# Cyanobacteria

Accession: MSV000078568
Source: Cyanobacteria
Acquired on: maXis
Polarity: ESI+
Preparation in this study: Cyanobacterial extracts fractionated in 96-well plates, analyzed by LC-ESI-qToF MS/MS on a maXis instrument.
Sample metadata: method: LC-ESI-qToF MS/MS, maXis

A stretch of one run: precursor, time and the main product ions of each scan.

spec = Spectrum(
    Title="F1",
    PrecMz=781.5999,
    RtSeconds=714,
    mz=[779.938, 777.919, 778.922, 524.582, 367.387, 495.511, 525.588, 497.551, 243.205, 290.996, 480.959, 499.574, 285.289, 759.887, 523.573, 779.419, 191.240, 778.025, 702.766, 332.357, 363.433, 500.484, 509.403, 487.384, 494.791, 498.554, 526.572, 315.350, 523.845, 247.219, 778.314, 780.024],
    intensity=[100, 27, 20, 16, 13, 11, 11, 10, 9, 9, 9, 9, 8, 8, 8, 8, 8, 8, 8, 8, 7, 7, 7, 7, 7, 7, 7, 7, 7, 6, 6, 6]
)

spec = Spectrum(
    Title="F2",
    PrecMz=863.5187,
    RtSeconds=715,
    mz=[583.535, 801.946, 861.986, 317.353, 860.950, 609.710, 315.347, 861.056, 860.133, 314.350, 491.595, 494.803, 775.900, 768.984, 290.144, 323.200, 859.986, 161.171, 329.175, 512.434, 799.903, 695.865, 271.111, 605.692, 818.886, 861.887, 835.857, 848.120, 791.869, 388.436, 138.156, 371.339, 409.330, 571.732, 606.746, 641.841],
    intensity=[100, 92, 82, 60, 60, 57, 52, 49, 47, 42, 40, 40, 38, 37, 36, 36, 34, 34, 34, 34, 34, 33, 32, 32, 32, 32, 31, 31, 31, 30, 29, 29, 29, 29, 29, 29]
)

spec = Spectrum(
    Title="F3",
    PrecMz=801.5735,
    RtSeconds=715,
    mz=[521.558, 522.562, 523.569, 799.912, 431.118, 243.205, 799.991, 524.593, 799.001, 145.119, 499.560, 524.504, 604.845, 383.461, 449.513, 738.264, 799.573, 185.148, 713.881, 799.177, 161.204, 403.475, 710.799, 453.544, 495.535, 648.100, 753.759, 788.700, 761.616],
    intensity=[100, 24, 20, 9, 7, 7, 6, 6, 5, 5, 4, 4, 4, 4, 4, 3, 3, 3, 3, 3, 3, 3, 3, 3, 3, 3, 3, 3, 3]
)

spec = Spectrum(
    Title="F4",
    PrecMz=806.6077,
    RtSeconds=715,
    mz=[802.940, 803.945, 523.569, 524.580, 522.564, 804.944, 243.199, 521.554, 525.589, 526.577, 97.075, 392.337, 446.370, 146.189, 227.060, 302.015, 482.383, 613.847, 760.496, 791.273, 525.413, 214.261, 317.354, 391.443, 494.817, 512.503, 522.847, 185.132, 505.672, 207.196, 406.327, 439.383, 579.756, 606.849, 661.850, 99.090],
    intensity=[100, 63, 58, 33, 32, 19, 16, 15, 12, 12, 9, 8, 8, 8, 8, 7, 7, 7, 7, 7, 6, 6, 6, 6, 6, 6, 6, 6, 6, 6, 6, 6, 6, 6, 6, 6]
)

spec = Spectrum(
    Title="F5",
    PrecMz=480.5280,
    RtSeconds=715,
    mz=[446.298, 464.033, 327.962, 143.151, 349.383, 66.938, 478.722],
    intensity=[100, 92, 88, 86, 78, 76, 68]
)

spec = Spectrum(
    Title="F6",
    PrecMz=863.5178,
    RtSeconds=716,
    mz=[801.933, 583.532, 584.539, 609.591, 860.958, 609.702, 834.961, 123.101, 859.971, 589.493, 620.721, 317.353, 381.441, 551.771, 776.904, 382.355, 802.941, 201.157, 301.355, 522.593, 588.372, 797.895, 824.895, 229.198, 581.733, 583.698, 643.423, 727.846, 777.842, 347.384, 432.372, 319.325, 861.878, 301.286, 375.435, 495.801],
    intensity=[100, 80, 75, 42, 39, 38, 34, 33, 32, 30, 29, 26, 26, 26, 25, 24, 24, 24, 24, 24, 24, 24, 24, 23, 23, 23, 23, 23, 23, 22, 22, 22, 22, 21, 21, 21]
)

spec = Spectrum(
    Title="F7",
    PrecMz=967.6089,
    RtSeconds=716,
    mz=[639.552, 640.557, 671.594, 611.543, 950.030, 672.597, 837.878, 951.032, 670.598, 624.522, 685.616, 599.577, 612.552, 641.570, 448.412, 621.529, 952.037, 593.523, 642.572, 616.570, 801.934, 553.514, 643.511, 775.912, 918.000, 561.478, 644.522, 905.913, 643.569, 573.515, 684.564, 610.535, 617.542, 653.572, 589.541, 606.565],
    intensity=[100, 46, 32, 30, 26, 17, 17, 15, 14, 14, 13, 13, 13, 12, 11, 11, 11, 10, 10, 10, 10, 10, 10, 10, 9, 9, 9, 9, 9, 9, 9, 8, 8, 8, 8, 8]
)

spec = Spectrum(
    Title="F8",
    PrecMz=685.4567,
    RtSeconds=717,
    mz=[683.761, 683.424, 595.837, 157.945, 212.226, 329.381, 614.646, 493.583, 510.815, 231.224, 327.390, 326.339, 347.302, 665.778, 267.331, 405.457, 517.830, 180.187, 403.439, 511.967, 536.818, 284.278, 217.240, 441.493, 622.841, 665.897, 301.220, 528.022, 678.308, 682.836, 683.907, 677.394, 683.855],
    intensity=[100, 27, 25, 25, 24, 23, 23, 22, 22, 22, 21, 21, 21, 21, 20, 20, 20, 19, 19, 19, 19, 18, 18, 18, 18, 18, 17, 17, 17, 17, 17, 16, 16]
)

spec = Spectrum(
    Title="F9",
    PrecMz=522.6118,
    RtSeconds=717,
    mz=[359.018, 520.672, 480.736, 519.588, 243.289, 507.774, 506.789, 251.236, 271.018, 272.784, 265.070, 279.329, 359.396, 519.635, 520.732, 483.508, 519.086, 520.088, 520.831],
    intensity=[100, 97, 76, 76, 68, 68, 65, 61, 57, 57, 55, 52, 49, 48, 48, 47, 47, 47, 44]
)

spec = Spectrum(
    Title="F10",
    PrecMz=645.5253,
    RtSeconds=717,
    mz=[363.423, 263.287, 364.438, 264.294, 365.435, 642.784, 330.712, 643.913, 606.222, 375.420, 629.606, 191.199, 287.259, 364.326, 392.424, 485.462, 643.650, 628.616, 195.231, 439.366, 559.744, 643.310, 475.652, 548.592, 642.725, 159.041, 643.837, 233.108, 261.279, 280.245, 290.297, 317.354, 326.270, 603.651, 213.262, 328.237],
    intensity=[100, 76, 45, 41, 33, 29, 27, 27, 26, 25, 24, 22, 22, 21, 21, 21, 21, 21, 20, 20, 20, 20, 20, 20, 20, 19, 19, 19, 18, 18, 18, 17, 17, 17, 17, 17]
)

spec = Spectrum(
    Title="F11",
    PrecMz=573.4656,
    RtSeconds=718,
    mz=[317.361, 571.719, 318.366, 571.592, 570.625, 570.995, 145.173, 571.631, 570.706, 375.435, 335.391, 119.143, 161.212, 274.137, 320.390, 205.874, 350.083, 372.341, 529.285, 159.191, 534.675, 494.809, 509.394, 533.640, 534.464, 235.283, 540.810, 571.799, 319.365, 570.792],
    intensity=[100, 54, 50, 30, 27, 25, 24, 24, 23, 22, 22, 21, 21, 20, 20, 19, 19, 19, 18, 18, 18, 17, 17, 17, 17, 17, 17, 17, 16, 15]
)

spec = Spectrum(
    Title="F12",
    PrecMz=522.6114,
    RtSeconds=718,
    mz=[520.829, 520.572, 480.744, 210.212, 434.154, 477.682, 401.347, 126.134, 303.286, 349.353, 275.308, 410.471, 426.901, 321.017, 492.803, 520.761, 518.313],
    intensity=[100, 37, 36, 34, 34, 32, 28, 27, 27, 27, 26, 26, 26, 25, 25, 24, 18]
)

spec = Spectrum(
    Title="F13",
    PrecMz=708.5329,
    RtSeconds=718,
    mz=[495.506, 551.593, 663.774, 496.509, 607.683, 664.774, 439.415, 552.600, 706.828, 665.779, 705.818, 497.504, 608.680, 383.330, 214.191, 294.726, 397.464, 496.585, 362.440, 706.483, 108.110, 638.422, 629.880, 705.918, 117.143, 429.335, 435.382, 701.517, 301.338, 706.949, 132.115, 299.299, 373.329, 551.683, 554.585, 440.498],
    intensity=[100, 51, 50, 35, 27, 21, 17, 14, 13, 10, 10, 9, 8, 7, 6, 5, 5, 5, 5, 5, 5, 4, 4, 4, 4, 4, 4, 4, 4, 4, 4, 4, 4, 4, 4, 4]
)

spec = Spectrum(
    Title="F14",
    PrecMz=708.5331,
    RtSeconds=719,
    mz=[663.773, 495.503, 551.589, 664.776, 496.507, 439.411, 607.685, 552.594, 608.687, 665.777, 497.508, 383.325, 440.422, 706.816, 663.875, 706.917, 705.815, 498.515, 666.452, 609.703, 705.929, 339.380, 575.417, 641.773, 191.240, 351.361, 663.609, 666.795, 706.481, 259.253, 317.319, 429.406, 585.758, 705.140, 439.470, 671.317],
    intensity=[100, 62, 43, 39, 22, 21, 19, 18, 10, 9, 7, 6, 6, 6, 5, 5, 4, 4, 3, 3, 3, 2, 2, 2, 2, 2, 2, 2, 2, 2, 2, 2, 2, 2, 2, 2]
)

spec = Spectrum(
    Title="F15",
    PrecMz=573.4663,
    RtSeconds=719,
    mz=[317.359, 318.368, 571.714, 570.711, 571.133, 277.345, 434.477, 139.176, 161.171, 184.234, 443.536, 179.224, 333.374, 570.895, 109.118, 134.175, 143.149, 241.234, 570.843, 571.499, 171.180, 507.742, 161.207, 570.790, 554.801, 570.595, 215.819],
    intensity=[100, 61, 42, 31, 26, 24, 24, 23, 23, 23, 23, 22, 22, 21, 21, 21, 21, 21, 21, 21, 20, 20, 20, 20, 19, 19, 18]
)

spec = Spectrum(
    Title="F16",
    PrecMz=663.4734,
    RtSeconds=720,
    mz=[439.414, 495.506, 496.508, 607.684, 339.357, 552.598, 383.327, 608.684, 595.720, 661.781, 610.685, 440.416, 497.512, 551.590, 643.758, 159.056, 301.354, 425.278, 496.577, 514.371, 596.717, 410.019, 620.523, 645.822, 280.101, 307.257, 327.227, 414.315, 239.229, 227.051, 335.292, 387.354, 598.726, 660.811, 620.726, 413.400],
    intensity=[100, 98, 73, 47, 34, 33, 32, 31, 24, 24, 20, 19, 18, 18, 18, 15, 15, 14, 14, 14, 14, 13, 13, 13, 12, 12, 12, 12, 11, 11, 11, 11, 11, 11, 11, 10]
)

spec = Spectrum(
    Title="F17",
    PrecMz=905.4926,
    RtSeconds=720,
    mz=[837.879, 839.889, 838.884, 840.894, 631.561, 625.569, 584.532, 587.542, 227.060, 581.504, 609.563, 582.508, 591.564, 685.760, 562.517, 629.530, 854.932, 885.978, 538.526, 579.504, 583.535, 548.498, 903.560, 241.300, 613.542, 318.380, 537.474, 243.200, 729.759, 419.428, 460.442, 515.568, 241.237, 249.285, 271.113, 495.522],
    intensity=[100, 47, 39, 17, 13, 10, 10, 9, 9, 9, 8, 8, 8, 8, 7, 7, 7, 7, 7, 7, 7, 7, 7, 7, 7, 6, 6, 6, 6, 6, 6, 6, 6, 6, 6, 6]
)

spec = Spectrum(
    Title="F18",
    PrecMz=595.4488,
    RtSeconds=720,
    mz=[317.360, 195.233, 311.347, 593.162, 214.051, 511.413, 325.246, 143.142, 363.134, 165.204, 339.358, 592.901, 302.355, 227.066, 295.365, 464.466, 314.672, 438.419, 172.158, 482.759, 525.517, 159.041, 507.818, 508.840, 301.358, 538.848, 593.751],
    intensity=[100, 43, 37, 37, 35, 33, 32, 30, 30, 28, 28, 28, 27, 27, 27, 27, 26, 26, 24, 24, 24, 24, 24, 24, 22, 21, 21]
)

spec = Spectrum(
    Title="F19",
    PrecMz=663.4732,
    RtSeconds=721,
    mz=[495.503, 439.414, 496.504, 383.324, 607.683, 440.420, 551.594, 608.690, 384.322, 497.521, 552.601, 441.420, 492.455, 327.236, 661.772, 254.254, 609.686, 495.570, 385.320, 440.541, 596.832, 396.409, 565.755, 595.722, 307.252, 397.404, 495.291, 305.310, 307.104, 442.429, 619.776, 661.838, 438.431, 533.644, 598.696, 302.354],
    intensity=[100, 72, 58, 34, 33, 26, 22, 17, 13, 13, 11, 10, 9, 9, 8, 8, 8, 7, 7, 7, 7, 7, 6, 6, 6, 6, 6, 6, 6, 6, 6, 6, 6, 6, 6, 6]
)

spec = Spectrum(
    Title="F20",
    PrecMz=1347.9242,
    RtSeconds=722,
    mz=[685.766, 686.767, 687.770, 688.766, 837.889, 567.167, 632.265, 687.847, 669.136, 910.981, 151.106, 431.119, 1301.034, 690.451, 753.906],
    intensity=[100, 67, 10, 4, 4, 3, 2, 2, 2, 2, 2, 2, 2, 2, 2]
)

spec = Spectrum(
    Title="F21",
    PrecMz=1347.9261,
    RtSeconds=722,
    mz=[685.763, 686.768, 687.771, 726.796, 685.017, 686.843, 775.891, 1074.935, 658.318, 607.690, 837.870, 905.872, 454.984, 726.871, 941.010, 576.470, 684.352, 718.395, 950.529, 268.773, 659.713, 682.328, 682.973, 897.218, 1325.940, 686.062, 688.015, 751.789, 685.614, 728.799],
    intensity=[100, 50, 15, 4, 3, 3, 3, 3, 3, 3, 3, 3, 2, 2, 2, 2, 2, 2, 2, 2, 2, 2, 2, 2, 2, 2, 2, 2, 2, 2]
)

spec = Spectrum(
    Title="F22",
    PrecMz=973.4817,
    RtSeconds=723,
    mz=[837.878, 309.280, 838.879, 315.373, 840.901, 839.896, 431.119, 363.097, 617.539, 662.537, 603.523, 840.877, 583.534, 695.606, 693.584, 955.958, 907.894, 661.553, 602.507, 227.054, 638.535, 584.532, 971.045, 314.335, 558.482, 894.950, 685.770, 634.540, 905.900, 909.723, 971.000, 217.015, 700.533, 927.874, 310.282, 635.545],
    intensity=[100, 51, 30, 30, 24, 23, 19, 16, 14, 14, 13, 13, 12, 12, 12, 12, 12, 11, 11, 11, 11, 10, 10, 10, 10, 10, 9, 9, 9, 9, 9, 9, 9, 9, 8, 8]
)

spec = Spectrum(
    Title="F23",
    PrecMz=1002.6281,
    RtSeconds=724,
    mz=[607.544, 337.269, 885.973, 606.541, 608.547, 609.551, 537.508, 886.977, 865.924, 503.487, 686.775, 520.496, 863.908, 337.391, 579.580, 649.602, 548.516, 867.960, 887.987, 725.634, 868.926, 546.501, 538.514, 964.046, 838.885, 576.512, 495.811, 278.273, 425.443, 547.500, 844.958, 431.122, 468.733, 805.894, 931.925, 341.363],
    intensity=[100, 41, 38, 34, 33, 24, 20, 19, 19, 18, 18, 17, 17, 14, 14, 13, 12, 12, 12, 12, 12, 12, 12, 11, 11, 11, 10, 10, 10, 10, 10, 9, 9, 9, 9, 9]
)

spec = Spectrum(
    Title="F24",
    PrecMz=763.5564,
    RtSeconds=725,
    mz=[495.528, 509.551, 496.530, 510.555, 484.411, 367.395, 761.840, 761.235, 489.554, 685.752, 761.935, 249.244, 483.404, 502.450, 126.158, 143.010, 349.373, 579.632, 727.846, 287.297, 495.812, 559.311, 718.927, 217.024, 227.058, 356.301, 418.443, 706.830, 332.318, 593.473, 414.393, 195.098],
    intensity=[100, 58, 52, 38, 31, 28, 27, 26, 24, 24, 24, 23, 21, 21, 19, 18, 16, 16, 16, 16, 16, 16, 16, 15, 15, 15, 15, 15, 15, 15, 14, 14]
)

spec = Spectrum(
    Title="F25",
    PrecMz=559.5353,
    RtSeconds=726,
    mz=[383.182, 357.313, 557.087, 215.753, 526.578, 424.515, 220.026, 353.070, 557.710, 556.767, 557.584, 557.748],
    intensity=[100, 92, 92, 88, 86, 82, 74, 71, 71, 67, 47, 47]
)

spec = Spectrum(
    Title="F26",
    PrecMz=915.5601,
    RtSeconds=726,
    mz=[551.528, 552.532, 558.506, 591.538, 637.538, 639.582, 553.536, 641.569, 851.909, 580.535, 592.545, 885.981, 659.592, 257.221, 575.499, 579.531, 640.584, 522.494, 607.551, 677.613, 639.638, 504.490, 852.918, 539.473, 559.514, 831.965, 564.511, 544.480, 550.524, 543.490, 554.518, 779.925, 249.269, 560.520, 267.273, 541.493],
    intensity=[100, 66, 59, 55, 42, 39, 31, 25, 24, 23, 21, 20, 19, 19, 18, 18, 17, 16, 16, 16, 16, 15, 15, 15, 15, 15, 14, 14, 14, 14, 13, 13, 13, 13, 13, 13]
)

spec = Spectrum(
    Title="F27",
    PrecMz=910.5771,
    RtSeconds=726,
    mz=[571.487, 537.478, 839.886, 907.903, 840.891, 630.533, 631.554, 572.493, 838.872, 907.965, 908.967, 632.545, 556.500, 582.499, 573.491, 629.530, 906.901, 587.535, 558.511, 841.885, 613.538, 637.534, 906.981, 555.496, 777.923, 584.535, 481.444, 543.475, 775.898, 316.372, 583.521, 588.522, 591.544, 601.509, 623.585, 633.538],
    intensity=[100, 96, 83, 79, 78, 70, 68, 65, 58, 51, 49, 49, 47, 47, 46, 45, 44, 39, 37, 36, 36, 35, 33, 31, 29, 28, 26, 26, 26, 25, 25, 25, 23, 23, 23, 23]
)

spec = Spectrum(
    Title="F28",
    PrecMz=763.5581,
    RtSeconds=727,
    mz=[495.407, 509.428, 483.292, 728.174, 761.057, 761.855, 494.306, 762.034, 693.585, 510.432, 761.645, 325.350, 496.421, 760.763, 127.071, 221.188, 599.607, 759.713, 759.755, 761.786, 573.630, 729.951, 359.330, 423.463, 453.246, 121.124, 227.004, 441.263, 496.269, 183.155, 337.089, 365.311, 135.149, 151.184, 337.173, 479.301],
    intensity=[100, 44, 40, 34, 31, 30, 26, 26, 25, 24, 24, 23, 21, 21, 20, 19, 19, 19, 19, 19, 18, 18, 18, 18, 18, 18, 18, 18, 18, 17, 17, 17, 17, 17, 17, 17]
)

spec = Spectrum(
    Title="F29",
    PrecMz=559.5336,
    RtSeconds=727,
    mz=[557.618, 556.669, 446.887, 557.580, 216.975, 303.905, 227.004, 525.959, 183.120, 315.304, 463.653, 444.446, 161.167, 355.334, 199.002, 511.553, 505.351, 519.117, 531.488, 165.102, 280.212, 541.686, 357.236, 425.240, 556.578, 557.463],
    intensity=[100, 97, 65, 65, 61, 59, 57, 56, 55, 54, 52, 51, 50, 50, 48, 48, 46, 46, 46, 44, 44, 44, 42, 39, 39, 36]
)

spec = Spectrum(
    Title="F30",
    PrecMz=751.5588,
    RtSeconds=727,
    mz=[749.694, 749.581, 495.264, 685.595, 749.029, 493.272, 495.418, 494.677, 277.238, 433.267, 748.031, 426.397, 243.225, 611.548, 734.049, 748.721, 309.311, 281.226, 307.256, 617.261, 235.194, 319.218, 414.878, 473.415, 233.165, 432.071, 447.283, 443.314, 495.387, 687.622, 691.773, 432.253, 635.537, 647.237, 711.534, 245.188],
    intensity=[100, 92, 73, 55, 52, 48, 48, 41, 38, 37, 37, 35, 34, 34, 34, 34, 34, 32, 32, 32, 31, 31, 31, 31, 30, 30, 30, 30, 30, 30, 30, 29, 28, 28, 28, 28]
)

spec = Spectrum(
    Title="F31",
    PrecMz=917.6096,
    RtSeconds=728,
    mz=[551.265, 552.270, 639.276, 553.278, 579.256, 830.576, 885.536, 606.247, 608.276, 641.256, 915.527, 547.226, 580.266, 607.250, 915.678, 492.266, 831.567, 852.499, 532.241, 521.263, 857.572, 566.233, 480.249, 551.513, 885.580, 565.237, 578.211, 552.617, 640.286, 914.623, 642.254, 257.098, 858.535, 554.264, 503.241, 493.242],
    intensity=[100, 75, 44, 26, 22, 21, 16, 13, 13, 12, 12, 11, 10, 10, 10, 9, 9, 9, 9, 8, 8, 8, 8, 8, 8, 7, 7, 7, 7, 7, 7, 7, 7, 7, 7, 6]
)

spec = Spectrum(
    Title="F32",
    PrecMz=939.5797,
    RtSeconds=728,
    mz=[601.229, 602.230, 603.231, 555.185, 629.237, 660.245, 226.948, 604.225, 574.250, 573.248, 575.245, 525.215, 663.241, 661.270, 277.181, 557.180, 631.238, 936.553, 572.240, 558.244, 586.223, 630.228, 527.206, 587.233, 879.571, 804.537, 409.208, 430.907, 556.190, 661.258, 662.263, 500.192, 880.531, 937.734, 526.254, 569.205],
    intensity=[100, 46, 26, 20, 11, 10, 9, 9, 9, 9, 8, 8, 8, 7, 6, 6, 6, 6, 6, 6, 6, 5, 5, 5, 5, 5, 5, 5, 5, 5, 5, 5, 5, 5, 5, 5]
)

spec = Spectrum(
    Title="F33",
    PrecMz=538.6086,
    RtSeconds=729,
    mz=[536.571, 310.302, 536.468, 492.556, 282.318, 299.343, 243.208, 448.317, 282.276, 340.360, 254.938, 285.292, 226.956, 178.991, 255.262, 299.295, 493.561, 421.350, 482.560, 255.240, 256.261, 361.087, 520.585, 536.839, 284.293, 254.246, 276.176, 464.528, 520.556, 535.304, 283.283, 254.290, 536.331],
    intensity=[100, 14, 14, 13, 12, 12, 11, 11, 10, 10, 10, 10, 10, 9, 9, 9, 9, 9, 9, 9, 9, 9, 9, 9, 8, 8, 8, 8, 8, 8, 8, 7, 7]
)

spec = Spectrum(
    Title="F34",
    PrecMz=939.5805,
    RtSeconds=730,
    mz=[601.228, 602.232, 603.233, 604.230, 574.245, 555.182, 629.236, 573.245, 661.261, 226.949, 557.250, 526.205, 558.245, 569.196, 935.521, 556.188, 662.263, 557.309, 575.257, 663.247, 614.235, 630.240, 660.239, 801.549, 393.117, 525.211, 501.240, 365.110, 506.286, 571.365, 937.508, 937.750, 664.236, 610.900, 937.569, 937.137],
    intensity=[100, 66, 28, 24, 23, 19, 15, 15, 15, 13, 12, 11, 9, 9, 9, 8, 8, 7, 7, 7, 7, 7, 6, 6, 6, 6, 5, 5, 5, 5, 5, 5, 5, 5, 5, 4]
)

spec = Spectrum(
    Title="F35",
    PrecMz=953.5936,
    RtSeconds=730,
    mz=[615.242, 616.247, 629.243, 617.244, 525.210, 949.560, 950.573, 526.217, 677.294, 951.583, 643.197, 555.186, 503.245, 752.558, 630.234, 567.263, 586.209, 631.294, 677.229, 631.231, 839.488, 675.244, 676.246, 513.181, 552.231, 628.228, 619.259, 513.209, 750.556, 494.215, 565.274, 882.666, 273.158, 286.197, 553.224, 671.266],
    intensity=[100, 40, 29, 28, 25, 22, 19, 16, 13, 13, 12, 10, 9, 8, 8, 8, 8, 8, 8, 8, 8, 7, 7, 7, 7, 7, 7, 7, 7, 7, 7, 7, 6, 6, 6, 6]
)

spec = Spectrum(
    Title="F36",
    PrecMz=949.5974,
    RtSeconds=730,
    mz=[615.245, 616.247, 617.239, 629.236, 525.216, 671.263, 555.186, 894.559, 586.206, 621.232, 947.565, 556.184, 676.275, 569.211, 587.200, 638.252, 538.218, 514.243, 537.233, 672.288, 526.214, 588.206, 674.271, 534.230, 543.213, 559.388, 882.677, 470.242, 644.185, 672.169, 552.241, 945.504, 527.203, 621.266, 579.245, 844.548],
    intensity=[100, 67, 34, 33, 19, 19, 16, 15, 14, 13, 13, 13, 12, 12, 12, 11, 11, 11, 11, 11, 10, 10, 10, 10, 10, 10, 10, 10, 10, 10, 9, 9, 9, 9, 9, 9]
)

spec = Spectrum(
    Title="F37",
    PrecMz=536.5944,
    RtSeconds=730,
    mz=[282.316, 534.554, 284.285, 465.524, 445.393, 534.318, 217.199, 464.517, 492.553, 494.564, 503.442, 285.298, 502.474, 180.073, 254.287, 483.575, 521.596, 240.265, 285.325, 421.452, 354.319, 239.174, 286.294, 268.292],
    intensity=[100, 80, 70, 54, 51, 51, 50, 50, 50, 49, 49, 48, 48, 47, 47, 47, 47, 44, 44, 44, 43, 39, 39, 34]
)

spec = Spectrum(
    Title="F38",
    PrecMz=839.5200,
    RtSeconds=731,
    mz=[837.478, 583.252, 226.948, 615.492, 581.236, 584.260, 836.594, 775.540, 329.030, 362.927, 585.254, 430.914, 566.890, 837.581, 617.503, 835.587, 702.863, 301.207, 770.857, 249.000, 634.883, 587.264, 680.612, 582.234, 616.498, 768.393, 583.185, 289.004, 769.568, 557.273, 519.317, 109.086, 149.020, 702.612, 810.352, 527.232],
    intensity=[100, 42, 14, 12, 11, 9, 9, 8, 8, 8, 8, 7, 7, 7, 7, 6, 6, 5, 5, 5, 5, 5, 5, 4, 4, 4, 4, 4, 4, 4, 4, 3, 3, 3, 3, 3]
)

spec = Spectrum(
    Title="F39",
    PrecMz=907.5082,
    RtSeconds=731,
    mz=[839.493, 840.495, 837.481, 631.254, 583.256, 838.480, 226.950, 555.234, 905.467, 626.268, 841.484, 842.503, 537.225, 903.554, 430.910, 581.228, 584.249, 630.226, 609.273, 556.240, 582.276, 623.282, 905.566, 362.932, 587.262, 632.256, 628.242, 345.032, 599.221, 629.217, 904.684, 347.031, 158.965, 265.101, 309.227, 319.214],
    intensity=[100, 43, 40, 40, 38, 37, 34, 34, 26, 23, 22, 22, 21, 20, 19, 19, 16, 16, 16, 15, 15, 15, 15, 14, 14, 14, 13, 12, 12, 12, 12, 12, 11, 11, 11, 11]
)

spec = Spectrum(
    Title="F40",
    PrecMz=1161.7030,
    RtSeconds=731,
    mz=[1159.661, 876.411, 711.386, 713.395, 471.260, 417.101, 906.517, 669.967, 362.924, 471.227, 377.311, 226.949, 249.194, 494.711, 659.377, 839.487, 718.323, 797.751, 976.491, 294.925, 853.485, 902.424, 914.595, 1157.834, 107.081, 119.888, 534.371, 623.320, 930.461, 292.780, 468.350, 800.480, 891.524, 992.583, 226.977, 619.227],
    intensity=[100, 21, 18, 18, 16, 16, 15, 14, 13, 13, 13, 12, 12, 12, 12, 12, 12, 12, 12, 11, 11, 11, 11, 11, 11, 11, 11, 11, 11, 11, 11, 11, 11, 11, 11, 11]
)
